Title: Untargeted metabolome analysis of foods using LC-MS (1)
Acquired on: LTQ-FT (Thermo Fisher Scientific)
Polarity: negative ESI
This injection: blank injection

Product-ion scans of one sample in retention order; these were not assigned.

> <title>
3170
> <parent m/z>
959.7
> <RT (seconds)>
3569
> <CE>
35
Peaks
'327.3','14'
'759.1','50'
'913.7','32'
'915.9','100'
'942.6','39'
'959.4','35'

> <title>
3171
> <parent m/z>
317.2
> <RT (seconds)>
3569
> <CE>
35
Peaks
'255.3','4'
'271.0','4'
'281.3','8'
'299.2','100'

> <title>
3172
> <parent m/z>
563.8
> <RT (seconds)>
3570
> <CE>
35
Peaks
'202.0','70'
'417.5','45'
'468.1','37'
'478.9','40'
'491.9','60'
'517.4','100'
'518.4','100'
'527.9','91'
'544.7','61'
'545.6','78'

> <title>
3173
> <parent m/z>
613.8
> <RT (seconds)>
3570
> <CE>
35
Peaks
'260.9','17'
'445.3','33'
'499.9','40'
'502.1','19'
'513.4','24'
'551.9','38'
'567.2','100'
'595.1','63'
'596.4','57'
'604.7','70'

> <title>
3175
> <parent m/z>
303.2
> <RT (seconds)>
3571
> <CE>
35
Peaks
'267.2','18'
'285.3','100'

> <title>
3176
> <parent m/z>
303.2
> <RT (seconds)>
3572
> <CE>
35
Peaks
'241.2','3'
'267.2','16'
'269.3','5'
'285.2','100'

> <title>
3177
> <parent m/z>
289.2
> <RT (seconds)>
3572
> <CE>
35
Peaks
'227.2','4'
'245.2','4'
'271.2','100'

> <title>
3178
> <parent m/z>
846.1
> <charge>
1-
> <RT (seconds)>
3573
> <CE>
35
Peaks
'470.2','29'
'572.1','51'
'740.5','73'
'745.8','100'
'765.2','32'
'800.8','47'
'811.4','29'
'820.8','65'
'828.5','28'

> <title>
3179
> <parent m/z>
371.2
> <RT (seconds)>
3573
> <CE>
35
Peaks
'179.2','4'
'300.9','4'
'325.3','6'
'327.3','8'
'329.2','10'
'335.3','7'
'337.9','4'
'353.3','100'
'355.2','9'
'362.2','5'

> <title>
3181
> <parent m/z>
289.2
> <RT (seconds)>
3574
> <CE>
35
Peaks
'271.2','100'

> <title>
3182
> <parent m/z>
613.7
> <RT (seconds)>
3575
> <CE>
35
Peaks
'485.9','21'
'560.5','20'
'567.4','82'
'573.5','17'
'582.6','74'
'587.2','34'
'590.5','54'
'594.9','100'
'597.0','23'
'604.2','21'

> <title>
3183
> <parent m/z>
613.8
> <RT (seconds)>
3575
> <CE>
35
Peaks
'495.1','38'
'545.5','31'
'550.7','69'
'553.2','88'
'555.7','38'
'567.2','92'
'568.0','74'
'570.1','41'
'595.2','100'
'595.9','47'

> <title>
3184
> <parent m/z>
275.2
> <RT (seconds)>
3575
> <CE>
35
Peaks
'257.2','100'
'259.3','4'

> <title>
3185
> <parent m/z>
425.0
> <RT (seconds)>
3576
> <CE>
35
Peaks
'299.6','16'
'352.1','14'
'353.3','25'
'356.3','38'
'377.6','15'
'379.2','40'
'381.0','36'
'388.6','14'
'407.0','100'
'416.3','19'

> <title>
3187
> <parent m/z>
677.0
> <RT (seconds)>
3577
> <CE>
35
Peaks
'409.1','30'
'428.8','18'
'487.1','19'
'561.4','28'
'586.5','18'
'631.0','62'
'633.2','16'
'641.3','51'
'649.2','23'
'658.9','100'

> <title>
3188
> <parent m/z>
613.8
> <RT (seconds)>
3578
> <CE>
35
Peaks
'183.0','30'
'234.9','22'
'263.0','27'
'321.7','35'
'327.0','29'
'483.2','26'
'513.8','21'
'578.0','100'
'595.0','61'
'596.4','45'

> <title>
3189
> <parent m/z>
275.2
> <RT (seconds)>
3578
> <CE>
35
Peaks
'231.1','5'
'257.2','100'
'259.2','3'

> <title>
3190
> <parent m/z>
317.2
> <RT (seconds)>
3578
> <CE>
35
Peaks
'271.2','4'
'273.1','7'
'281.3','11'
'299.2','100'

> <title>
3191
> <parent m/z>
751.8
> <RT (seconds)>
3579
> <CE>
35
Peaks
'387.0','23'
'593.9','40'
'668.1','19'
'674.0','42'
'689.2','21'
'703.8','57'
'732.9','68'
'733.8','36'
'742.6','34'
'751.7','100'

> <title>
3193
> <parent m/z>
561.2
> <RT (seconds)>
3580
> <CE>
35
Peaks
'301.0','100'
'413.0','35'
'417.6','51'
'447.1','52'
'484.6','39'
'492.8','29'
'515.0','60'
'541.3','10'
'542.6','58'
'543.4','60'

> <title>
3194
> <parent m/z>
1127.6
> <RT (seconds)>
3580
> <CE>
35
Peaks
'1068.3','78'
'1070.4','88'
'1081.0','100'

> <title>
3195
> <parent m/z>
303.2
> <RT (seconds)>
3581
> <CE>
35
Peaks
'259.2','3'
'267.2','7'
'269.2','5'
'285.3','100'

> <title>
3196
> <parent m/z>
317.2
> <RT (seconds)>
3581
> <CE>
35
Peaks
'271.1','5'
'281.2','11'
'283.2','5'
'299.3','100'

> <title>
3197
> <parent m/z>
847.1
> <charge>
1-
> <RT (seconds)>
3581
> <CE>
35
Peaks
'704.2','28'
'741.1','31'
'744.8','43'
'751.3','54'
'759.5','60'
'767.2','39'
'787.9','26'
'801.3','100'
'803.7','53'
'828.9','42'

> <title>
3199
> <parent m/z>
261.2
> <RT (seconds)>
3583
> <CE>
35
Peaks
'243.2','100'

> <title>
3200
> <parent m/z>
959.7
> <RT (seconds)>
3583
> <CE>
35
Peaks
'736.1','73'
'807.2','90'
'891.2','55'
'901.9','35'
'903.7','87'
'915.1','100'

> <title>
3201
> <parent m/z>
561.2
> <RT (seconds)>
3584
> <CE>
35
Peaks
'455.6','89'
'514.4','56'
'515.0','39'
'524.7','83'
'529.0','42'
'539.6','100'
'543.4','52'

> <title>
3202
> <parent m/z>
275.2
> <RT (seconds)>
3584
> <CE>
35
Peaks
'257.2','100'

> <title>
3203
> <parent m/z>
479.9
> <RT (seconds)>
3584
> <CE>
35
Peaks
'265.8','35'
'365.4','50'
'386.8','31'
'406.1','25'
'432.3','31'
'433.1','100'
'434.2','79'
'456.6','27'
'461.2','91'
'462.0','70'

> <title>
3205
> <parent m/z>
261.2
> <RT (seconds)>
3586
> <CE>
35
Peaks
'243.1','100'

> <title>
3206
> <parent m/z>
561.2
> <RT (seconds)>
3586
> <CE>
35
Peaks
'438.2','22'
'503.5','51'
'512.6','27'
'513.9','25'
'514.9','77'
'516.2','32'
'516.9','27'
'523.4','28'
'542.7','25'
'551.8','100'

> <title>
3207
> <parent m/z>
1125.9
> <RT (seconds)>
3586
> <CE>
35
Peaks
'760.4','100'
'1027.1','43'
'1107.4','20'

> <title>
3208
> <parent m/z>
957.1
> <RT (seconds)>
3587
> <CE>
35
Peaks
'268.8','10'
'713.0','19'
'768.5','14'
'864.3','18'
'869.0','50'
'892.5','18'
'893.8','14'
'897.0','27'
'939.0','100'
'948.4','13'

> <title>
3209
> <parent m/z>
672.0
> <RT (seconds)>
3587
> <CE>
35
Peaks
'406.2','43'
'416.1','71'
'516.7','80'
'575.1','38'
'625.6','100'
'641.0','35'
'653.1','72'
'653.9','72'
'655.1','56'
'657.4','43'

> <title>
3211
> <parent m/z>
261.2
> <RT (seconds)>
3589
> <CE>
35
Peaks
'243.1','100'

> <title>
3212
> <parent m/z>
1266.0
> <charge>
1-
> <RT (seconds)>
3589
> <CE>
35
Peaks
'1106.0','58'
'1173.1','76'
'1221.3','100'
'1256.2','34'

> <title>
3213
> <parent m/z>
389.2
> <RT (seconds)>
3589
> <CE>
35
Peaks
'293.0','31'
'315.9','20'
'321.0','17'
'343.1','36'
'345.1','32'
'352.3','18'
'353.3','41'
'370.6','26'
'371.2','100'
'372.0','10'

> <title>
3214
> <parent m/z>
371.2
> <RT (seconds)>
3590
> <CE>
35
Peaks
'203.3','5'
'229.3','3'
'269.0','5'
'311.2','3'
'327.0','10'
'335.3','12'
'337.2','4'
'353.2','100'

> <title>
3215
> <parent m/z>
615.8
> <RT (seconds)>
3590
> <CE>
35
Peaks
'387.5','32'
'519.4','33'
'525.3','61'
'561.9','34'
'567.8','47'
'569.2','100'
'580.2','35'
'584.9','41'
'597.3','47'
'599.0','32'

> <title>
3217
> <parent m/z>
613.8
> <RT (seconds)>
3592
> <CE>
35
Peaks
'368.8','20'
'445.0','21'
'517.2','100'
'544.8','39'
'568.0','20'
'568.9','23'
'595.3','72'
'596.0','33'
'596.8','27'
'599.0','24'

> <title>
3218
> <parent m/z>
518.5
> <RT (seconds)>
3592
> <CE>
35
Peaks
'256.9','26'
'356.4','23'
'417.2','24'
'424.0','31'
'455.8','42'
'472.0','42'
'473.2','77'
'476.3','31'
'482.4','100'
'500.4','23'

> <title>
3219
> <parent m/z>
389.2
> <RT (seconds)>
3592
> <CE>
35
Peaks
'293.0','10'
'317.1','12'
'342.5','16'
'343.1','19'
'345.0','8'
'351.1','13'
'352.1','9'
'353.3','22'
'371.3','100'
'372.2','13'

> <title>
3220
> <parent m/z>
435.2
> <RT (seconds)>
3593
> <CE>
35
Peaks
'265.3','21'
'335.2','32'
'339.2','45'
'388.9','44'
'391.2','52'
'397.3','21'
'401.2','24'
'411.6','25'
'417.0','100'
'425.8','35'

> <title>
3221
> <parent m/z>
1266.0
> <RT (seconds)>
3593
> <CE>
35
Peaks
'1006.1','18'
'1105.8','100'
'1246.1','4'
'1246.9','28'
'1248.0','6'

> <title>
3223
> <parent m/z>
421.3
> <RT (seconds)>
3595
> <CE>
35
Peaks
'265.2','22'
'341.3','18'
'357.3','68'
'363.1','24'
'375.0','100'
'377.4','16'
'385.6','28'
'386.3','21'
'403.2','83'
'404.1','34'

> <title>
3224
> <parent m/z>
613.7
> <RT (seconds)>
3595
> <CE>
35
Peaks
'426.3','77'
'441.5','73'
'487.2','100'
'523.9','58'
'551.7','66'
'566.0','84'
'567.4','57'
'577.1','78'
'592.6','79'
'595.0','58'

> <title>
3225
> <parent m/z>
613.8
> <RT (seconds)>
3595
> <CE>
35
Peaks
'517.1','44'
'518.0','73'
'546.1','55'
'552.9','26'
'567.3','90'
'572.4','27'
'583.2','73'
'585.2','60'
'595.5','100'
'596.2','93'

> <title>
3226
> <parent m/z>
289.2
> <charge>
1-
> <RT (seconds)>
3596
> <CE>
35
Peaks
'271.2','100'

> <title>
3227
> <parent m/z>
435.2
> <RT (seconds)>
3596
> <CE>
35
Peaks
'295.0','42'
'320.9','34'
'357.4','31'
'377.6','38'
'389.0','44'
'391.1','33'
'399.2','44'
'417.0','100'
'418.1','36'
'435.1','25'

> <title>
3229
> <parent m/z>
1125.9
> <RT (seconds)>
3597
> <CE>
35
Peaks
'860.2','40'
'1033.3','43'
'1089.0','25'
'1107.6','100'

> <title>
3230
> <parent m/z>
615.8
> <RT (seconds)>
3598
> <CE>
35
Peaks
'484.0','30'
'515.7','33'
'521.1','35'
'551.8','37'
'568.9','37'
'569.7','100'
'571.4','40'
'587.0','38'
'597.1','93'
'606.4','45'

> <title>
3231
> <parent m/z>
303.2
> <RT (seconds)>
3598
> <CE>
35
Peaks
'147.0','3'
'257.2','5'
'285.2','100'

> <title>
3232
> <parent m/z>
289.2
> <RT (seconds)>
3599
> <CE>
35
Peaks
'271.2','100'

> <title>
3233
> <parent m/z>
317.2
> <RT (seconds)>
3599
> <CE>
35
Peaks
'271.0','6'
'273.5','4'
'281.2','12'
'299.3','100'

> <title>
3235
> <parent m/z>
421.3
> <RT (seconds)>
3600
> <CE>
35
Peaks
'273.2','31'
'357.2','79'
'375.1','100'
'384.4','31'
'385.3','30'
'386.3','56'
'398.5','32'
'403.5','41'
'411.9','38'
'414.0','32'

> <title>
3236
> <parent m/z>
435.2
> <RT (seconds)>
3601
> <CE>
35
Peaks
'320.9','23'
'353.4','35'
'368.0','24'
'389.3','43'
'397.2','32'
'399.3','25'
'401.0','24'
'417.2','100'
'418.2','26'
'428.3','31'

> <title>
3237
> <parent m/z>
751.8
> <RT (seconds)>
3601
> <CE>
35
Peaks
'509.6','46'
'525.3','52'
'607.9','80'
'624.7','50'
'637.3','44'
'647.8','36'
'684.0','68'
'693.0','30'
'704.9','63'
'715.5','100'

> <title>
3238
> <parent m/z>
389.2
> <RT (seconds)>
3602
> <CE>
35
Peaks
'128.9','7'
'293.1','26'
'301.2','7'
'327.4','8'
'343.3','22'
'345.1','21'
'352.4','6'
'353.2','51'
'371.2','100'
'373.6','9'

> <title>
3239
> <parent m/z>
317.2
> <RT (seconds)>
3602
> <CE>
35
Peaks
'281.2','11'
'299.2','100'

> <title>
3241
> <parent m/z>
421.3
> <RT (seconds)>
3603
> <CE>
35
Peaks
'325.1','78'
'339.3','32'
'357.2','100'
'367.3','38'
'373.5','44'
'374.9','57'
'375.7','50'
'386.3','39'
'403.3','74'
'404.0','31'

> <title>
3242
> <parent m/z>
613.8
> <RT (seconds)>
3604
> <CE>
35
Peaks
'311.1','48'
'478.0','36'
'498.9','21'
'518.3','26'
'535.2','35'
'542.0','37'
'567.4','100'
'568.1','31'
'577.8','66'
'596.1','77'

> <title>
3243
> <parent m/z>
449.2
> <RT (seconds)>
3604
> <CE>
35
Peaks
'393.1','30'
'397.4','21'
'403.0','45'
'408.0','15'
'409.5','16'
'413.0','76'
'413.8','20'
'431.1','100'
'431.9','29'
'432.8','26'

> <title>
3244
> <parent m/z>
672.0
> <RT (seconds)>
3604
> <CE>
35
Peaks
'562.8','27'
'576.4','20'
'584.2','35'
'625.7','100'
'626.5','16'
'634.0','28'
'636.0','27'
'645.1','40'
'654.0','38'
'662.6','25'

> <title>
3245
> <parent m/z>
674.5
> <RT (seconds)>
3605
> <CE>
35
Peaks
'333.4','23'
'580.7','19'
'590.1','14'
'606.1','53'
'628.0','41'
'638.4','13'
'643.9','48'
'655.9','52'
'656.9','100'
'674.5','74'

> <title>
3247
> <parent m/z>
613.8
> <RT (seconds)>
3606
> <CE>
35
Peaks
'513.1','94'
'517.5','39'
'567.0','72'
'567.8','48'
'571.2','52'
'581.1','56'
'588.6','38'
'591.2','46'
'595.4','100'
'596.6','98'

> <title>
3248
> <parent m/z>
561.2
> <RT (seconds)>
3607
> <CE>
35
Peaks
'465.5','86'
'500.1','39'
'501.1','25'
'504.7','29'
'515.4','100'
'516.8','61'
'525.3','22'
'537.8','28'
'542.8','29'
'552.0','72'

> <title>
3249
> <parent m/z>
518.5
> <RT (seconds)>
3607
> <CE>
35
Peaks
'364.4','20'
'404.3','22'
'447.1','15'
'457.6','15'
'472.2','24'
'473.6','45'
'482.3','38'
'483.3','17'
'499.9','100'
'500.8','36'

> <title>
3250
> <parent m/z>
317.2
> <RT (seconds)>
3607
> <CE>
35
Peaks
'281.3','10'
'283.1','5'
'299.3','100'

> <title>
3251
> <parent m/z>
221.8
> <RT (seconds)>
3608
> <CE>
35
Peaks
'108.9','11'
'165.0','5'
'177.0','14'
'184.6','15'
'203.2','27'
'203.8','100'
'204.7','5'
'206.0','10'
'206.8','5'
'221.7','11'

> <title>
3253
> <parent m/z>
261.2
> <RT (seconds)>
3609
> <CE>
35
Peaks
'243.1','100'

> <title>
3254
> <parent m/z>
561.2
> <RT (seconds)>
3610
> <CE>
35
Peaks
'411.1','39'
'473.2','42'
'498.2','48'
'514.6','85'
'515.4','93'
'525.3','38'
'534.4','100'
'542.1','42'
'543.1','79'
'553.5','31'

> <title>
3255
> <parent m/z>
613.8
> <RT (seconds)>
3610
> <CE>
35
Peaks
'442.1','16'
'495.0','18'
'519.2','21'
'559.3','36'
'567.0','21'
'567.8','35'
'569.3','40'
'570.6','17'
'595.9','100'
'599.8','17'

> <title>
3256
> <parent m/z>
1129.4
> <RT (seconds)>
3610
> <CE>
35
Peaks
'1067.8','91'
'1082.7','15'
'1107.0','100'
'1110.8','24'
'1112.0','33'

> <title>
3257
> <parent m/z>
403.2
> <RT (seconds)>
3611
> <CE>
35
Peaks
'247.1','12'
'289.1','15'
'306.9','29'
'310.8','14'
'339.4','43'
'357.3','61'
'359.1','13'
'367.2','37'
'385.2','100'
'386.2','24'

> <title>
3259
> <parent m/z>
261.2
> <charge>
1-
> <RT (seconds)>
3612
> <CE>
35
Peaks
'243.2','100'

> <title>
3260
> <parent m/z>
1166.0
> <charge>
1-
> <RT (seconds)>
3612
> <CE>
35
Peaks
'823.3','16'
'906.2','16'
'1006.0','100'
'1035.9','3'

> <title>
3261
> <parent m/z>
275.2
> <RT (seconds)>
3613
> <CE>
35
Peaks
'231.1','4'
'257.3','100'
'259.2','4'

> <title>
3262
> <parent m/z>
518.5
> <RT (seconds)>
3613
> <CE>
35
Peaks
'422.3','24'
'446.2','15'
'454.4','16'
'471.9','22'
'473.0','35'
'474.4','27'
'475.2','19'
'480.2','25'
'482.3','100'
'500.1','61'

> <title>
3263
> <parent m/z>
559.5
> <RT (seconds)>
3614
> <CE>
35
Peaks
'277.3','20'
'421.8','18'
'474.0','25'
'479.2','27'
'487.2','38'
'513.2','53'
'515.3','24'
'541.1','100'
'541.9','15'
'559.6','20'

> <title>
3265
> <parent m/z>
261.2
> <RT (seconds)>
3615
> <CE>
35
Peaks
'243.1','100'

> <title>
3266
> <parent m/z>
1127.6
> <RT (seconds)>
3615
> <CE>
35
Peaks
'1094.4','100'
'1110.0','17'

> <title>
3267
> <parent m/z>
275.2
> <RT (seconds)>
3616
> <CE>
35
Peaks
'257.2','100'

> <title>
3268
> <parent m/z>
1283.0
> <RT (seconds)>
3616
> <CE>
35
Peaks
'800.2','22'
'1034.0','21'
'1255.7','73'
'1259.2','100'
'1264.2','79'

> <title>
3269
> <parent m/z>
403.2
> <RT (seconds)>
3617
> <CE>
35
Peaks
'206.2','12'
'213.1','14'
'310.6','23'
'341.2','34'
'357.2','100'
'359.1','35'
'367.0','33'
'368.1','33'
'376.6','19'
'385.1','45'

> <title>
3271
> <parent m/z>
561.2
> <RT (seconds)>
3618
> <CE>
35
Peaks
'385.4','14'
'388.8','13'
'469.9','26'
'493.2','21'
'498.2','24'
'514.9','76'
'515.8','35'
'525.1','48'
'543.0','100'
'552.2','30'

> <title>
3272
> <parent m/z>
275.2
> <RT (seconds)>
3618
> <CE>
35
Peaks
'257.3','100'
'259.2','5'

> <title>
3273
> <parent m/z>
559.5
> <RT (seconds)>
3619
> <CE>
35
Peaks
'431.2','23'
'474.7','21'
'497.0','22'
'512.7','34'
'515.1','31'
'523.1','43'
'523.7','17'
'536.9','21'
'540.7','100'
'541.5','93'

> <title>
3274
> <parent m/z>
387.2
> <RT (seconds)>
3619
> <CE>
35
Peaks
'291.4','9'
'301.2','10'
'325.0','6'
'341.0','28'
'345.0','10'
'350.0','9'
'351.2','34'
'352.1','13'
'353.1','14'
'369.2','100'

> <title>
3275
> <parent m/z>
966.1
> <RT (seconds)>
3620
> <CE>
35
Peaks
'601.6','48'
'805.9','89'
'864.8','32'
'882.9','10'
'893.7','12'
'917.3','13'
'922.1','11'
'940.5','100'
'948.3','10'
'951.7','48'

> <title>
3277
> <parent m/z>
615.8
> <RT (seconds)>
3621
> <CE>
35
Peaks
'502.5','37'
'526.1','30'
'530.0','38'
'558.9','31'
'569.0','41'
'570.5','100'
'571.3','57'
'597.4','98'
'599.9','36'
'607.1','33'

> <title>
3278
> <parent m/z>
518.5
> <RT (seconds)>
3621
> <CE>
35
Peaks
'245.0','79'
'424.0','70'
'446.3','63'
'460.4','56'
'472.8','61'
'474.0','56'
'482.2','100'
'500.5','84'
'501.1','62'
'509.1','91'

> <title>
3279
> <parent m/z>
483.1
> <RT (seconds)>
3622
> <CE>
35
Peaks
'311.1','30'
'437.0','59'
'439.2','56'
'447.4','55'
'454.4','38'
'459.4','31'
'460.9','32'
'465.3','100'
'473.3','46'
'476.4','43'

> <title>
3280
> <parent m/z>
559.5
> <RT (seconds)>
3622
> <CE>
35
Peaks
'320.7','12'
'330.3','16'
'427.2','27'
'463.4','53'
'503.9','10'
'513.3','100'
'515.0','23'
'523.1','67'
'524.5','17'
'541.2','39'

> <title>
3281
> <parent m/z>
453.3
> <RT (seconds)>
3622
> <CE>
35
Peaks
'337.1','29'
'341.3','11'
'379.2','14'
'386.0','11'
'407.3','92'
'409.2','48'
'425.2','14'
'434.8','100'
'435.7','42'
'443.9','19'

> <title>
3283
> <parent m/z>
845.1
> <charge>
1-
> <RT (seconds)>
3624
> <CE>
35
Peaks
'391.1','22'
'544.2','24'
'751.0','19'
'757.4','49'
'788.7','78'
'798.3','32'
'800.4','23'
'809.1','27'
'814.9','29'
'827.0','100'

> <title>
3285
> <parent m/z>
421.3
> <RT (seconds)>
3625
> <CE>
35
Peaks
'335.2','24'
'341.2','41'
'353.0','24'
'357.2','96'
'375.0','41'
'375.8','21'
'385.3','30'
'386.2','19'
'403.1','100'
'404.0','26'

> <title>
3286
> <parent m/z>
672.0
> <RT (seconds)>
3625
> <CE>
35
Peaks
'287.0','27'
'354.0','53'
'503.6','42'
'580.3','52'
'620.6','26'
'626.1','82'
'627.8','100'
'653.9','55'
'655.2','30'
'672.1','45'

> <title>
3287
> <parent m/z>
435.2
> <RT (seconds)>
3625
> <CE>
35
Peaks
'320.0','28'
'339.1','53'
'345.9','36'
'389.3','100'
'391.2','63'
'399.4','29'
'400.1','77'
'403.5','39'
'407.8','36'
'417.2','49'

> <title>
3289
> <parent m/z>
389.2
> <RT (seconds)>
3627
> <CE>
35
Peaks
'171.1','11'
'177.3','6'
'275.3','10'
'289.1','9'
'293.0','18'
'343.0','12'
'345.1','19'
'351.2','6'
'353.2','21'
'371.2','100'

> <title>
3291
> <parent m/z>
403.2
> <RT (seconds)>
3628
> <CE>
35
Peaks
'220.9','30'
'227.5','15'
'307.2','38'
'344.8','16'
'357.0','85'
'359.3','92'
'367.3','46'
'375.0','16'
'385.2','100'
'385.9','23'
